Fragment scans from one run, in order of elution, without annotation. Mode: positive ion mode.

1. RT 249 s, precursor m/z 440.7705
{"peak_list": [[440.7737, 100], [431.7678, 19], [423.3927, 12], [423.3390, 11], [405.3741, 25], [405.2592, 4], [393.1888, 7], [375.1857, 32], [357.1715, 54], [341.2357, 7], [339.1627, 41], [336.9866, 4], [323.2326, 13], [303.2987, 9], [303.2854, 8], [294.0400, 4], [261.1206, 4], [225.0425, 4], [207.0347, 14], [184.0703, 4], [172.9445, 11], [163.0181, 5]]}

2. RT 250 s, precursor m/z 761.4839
{"peak_list": [[761.4837, 100], [744.4583, 10], [219.1743, 96], [179.1064, 5]]}

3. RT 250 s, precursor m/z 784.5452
{"peak_list": [[784.5502, 96], [766.5367, 100], [414.2677, 4], [413.2660, 4], [394.2978, 10], [393.2983, 10], [383.3316, 4], [367.3361, 6], [184.0731, 28]]}

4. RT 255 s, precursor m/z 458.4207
{"peak_list": [[458.4193, 18], [441.3018, 66], [398.3036, 14], [385.2368, 90], [329.1761, 100], [301.1807, 7], [273.1139, 28], [245.1142, 5], [221.1519, 14], [217.0491, 17], [165.0915, 7], [88.1129, 24]]}

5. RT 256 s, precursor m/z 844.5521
{"peak_list": [[844.5591, 100], [826.5842, 33], [808.5765, 16], [785.4710, 9], [676.4444, 2], [661.4777, 7], [184.0724, 6]]}

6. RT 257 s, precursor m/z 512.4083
{"peak_list": [[512.4102, 79], [495.3957, 4], [495.3572, 6], [425.3063, 100], [411.2845, 11], [369.2719, 11], [369.2416, 32], [351.2777, 4], [341.2491, 12], [327.2163, 5], [327.1942, 11], [313.1826, 6], [285.1823, 14], [245.1520, 8], [88.1138, 33]]}

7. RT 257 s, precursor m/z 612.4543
{"peak_list": [[612.4589, 100], [600.5120, 4], [595.4008, 4], [595.3162, 64], [594.4318, 3], [553.3817, 13], [539.2657, 5], [539.2353, 6], [487.0688, 5], [419.3925, 6], [383.3366, 11], [369.3546, 6], [367.3378, 3], [357.0746, 6], [253.1228, 3], [231.0777, 3], [215.1425, 4], [175.0099, 4], [159.0806, 8]]}

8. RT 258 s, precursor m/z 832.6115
{"peak_list": [[815.5450, 13], [814.5739, 8], [814.5423, 12], [774.5620, 78], [756.5549, 100], [425.3047, 26], [391.2856, 25], [369.2423, 4], [184.0732, 23], [149.0228, 4]]}

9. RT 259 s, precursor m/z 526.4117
{"peak_list": [[526.4191, 100], [509.3979, 3], [425.3049, 6], [327.1952, 26], [184.0694, 3], [177.0905, 64], [133.0836, 3], [133.0659, 10], [102.1271, 5]]}

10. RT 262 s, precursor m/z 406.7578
{"peak_list": [[406.7592, 42], [397.7544, 21], [353.1886, 4], [335.1877, 40], [318.1956, 4], [317.1780, 100], [295.1983, 4], [166.1024, 4], [163.0131, 5], [124.9984, 5], [86.0960, 7]]}

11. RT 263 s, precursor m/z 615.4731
{"peak_list": [[615.4805, 100], [613.3870, 8], [597.4805, 2], [539.0546, 4], [490.0648, 2], [416.2520, 3], [384.3414, 3], [383.3340, 7], [370.3407, 3], [369.3500, 3], [225.1096, 1], [59.0643, 16]]}

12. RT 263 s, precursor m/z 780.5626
{"peak_list": [[780.5649, 100], [763.4950, 1], [762.5443, 2], [721.4979, 10], [597.5049, 13], [579.4939, 1], [573.4824, 1], [383.3270, 1], [184.0741, 5]]}

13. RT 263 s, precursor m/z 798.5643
{"peak_list": [[798.5588, 84], [780.5536, 100], [739.4787, 6], [391.2839, 31], [184.0728, 20], [149.0233, 6]]}

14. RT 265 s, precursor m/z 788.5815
{"peak_list": [[770.5685, 100], [398.2994, 5], [369.3511, 9], [367.3420, 6], [184.0723, 36]]}

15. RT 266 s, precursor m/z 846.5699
{"peak_list": [[846.5637, 100], [828.5558, 43], [787.4818, 7], [663.4933, 6], [184.0731, 11]]}

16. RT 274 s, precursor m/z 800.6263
{"peak_list": [[782.5684, 100], [184.0737, 21]]}

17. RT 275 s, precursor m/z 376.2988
{"peak_list": [[376.2958, 100], [374.2751, 30], [359.3202, 12], [359.2466, 14], [341.3003, 7], [341.2711, 18], [295.2263, 17], [274.9757, 3], [256.9635, 17], [210.1129, 5], [191.1829, 3]]}

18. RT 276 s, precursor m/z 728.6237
{"peak_list": [[391.2833, 100], [279.1581, 12], [261.1483, 5], [167.0324, 11], [149.0232, 29], [113.1333, 4]]}

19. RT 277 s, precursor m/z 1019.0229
{"peak_list": [[1019.0162, 12], [681.6803, 79], [344.3489, 100], [343.3500, 4]]}

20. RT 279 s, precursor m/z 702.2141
{"peak_list": [[702.2111, 100], [667.5013, 4], [667.1841, 16], [651.1466, 3], [644.3232, 6], [644.2888, 21], [643.2941, 5], [519.1415, 4], [445.1194, 36], [429.0874, 32], [371.1016, 48], [369.3494, 3], [359.0309, 8], [355.0696, 41], [341.0183, 17], [297.0846, 8], [285.0066, 4], [281.0495, 12], [266.9973, 10], [223.0654, 10], [221.0779, 3], [149.0426, 2]]}

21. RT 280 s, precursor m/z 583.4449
{"peak_list": [[583.4377, 100], [566.4176, 43], [548.3912, 5], [523.3601, 24], [481.0662, 5], [432.3387, 42], [431.3343, 19], [425.3773, 17], [414.3517, 12], [414.3325, 29], [413.3206, 14], [384.3401, 7], [383.3333, 22], [369.3542, 7], [147.0676, 11], [129.0540, 4], [88.1166, 5]]}

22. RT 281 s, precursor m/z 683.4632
{"peak_list": [[683.4672, 54], [643.2947, 5], [623.3140, 100], [622.3134, 24], [621.3124, 9], [567.2577, 10], [511.1929, 19], [510.1829, 21], [455.1250, 7], [454.1233, 5]]}

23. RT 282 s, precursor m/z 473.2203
{"peak_list": [[473.2220, 43], [417.2547, 9], [417.1593, 100], [361.1942, 13], [361.0968, 10], [305.1341, 8], [147.0186, 9]]}

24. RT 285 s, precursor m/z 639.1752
{"peak_list": [[624.1402, 6], [623.9463, 6], [623.3608, 4], [622.3118, 100], [621.3101, 15], [566.2493, 36], [565.2478, 14], [510.1875, 27], [509.1842, 22], [454.1261, 11], [453.1226, 9], [336.1811, 11], [335.1774, 10], [280.1180, 6], [279.1147, 8], [272.2089, 7], [271.2056, 6], [223.0518, 6]]}

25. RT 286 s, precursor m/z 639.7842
{"peak_list": [[623.3236, 16], [622.3123, 100], [621.3112, 5], [566.2510, 49], [565.2480, 10], [510.1887, 50], [509.1855, 25], [454.1267, 16], [453.1233, 11], [336.1814, 12], [335.1777, 9], [280.1184, 8], [279.1146, 9], [272.2096, 7], [271.2061, 5], [224.0553, 5], [223.0519, 9]]}

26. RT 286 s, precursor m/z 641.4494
{"peak_list": [[624.3195, 100], [568.2571, 16], [567.2532, 6], [512.1936, 17], [511.1921, 11]]}

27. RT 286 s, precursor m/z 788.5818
{"peak_list": [[788.5801, 48], [770.5684, 100], [184.0732, 23]]}

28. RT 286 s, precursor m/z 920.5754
{"peak_list": [[920.5626, 18], [885.5461, 43], [625.5179, 100], [621.3076, 7], [341.3051, 12]]}

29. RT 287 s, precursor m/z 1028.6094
{"peak_list": [[1028.6149, 11], [638.3340, 36], [621.3095, 100], [565.2483, 8], [509.1870, 4]]}

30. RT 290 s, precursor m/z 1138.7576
{"peak_list": [[638.3364, 54], [621.3097, 100], [565.2472, 6]]}

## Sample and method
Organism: Rattus norvegicus
Study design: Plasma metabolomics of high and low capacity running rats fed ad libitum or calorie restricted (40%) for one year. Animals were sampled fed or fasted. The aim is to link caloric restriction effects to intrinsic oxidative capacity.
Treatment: caloric restriction 40%
Genotype: low capacity runner
Time: 52 weeks of diet
Feeding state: Fast
Material: plasma
Method: reversed phase LC-QTOF
Dataset: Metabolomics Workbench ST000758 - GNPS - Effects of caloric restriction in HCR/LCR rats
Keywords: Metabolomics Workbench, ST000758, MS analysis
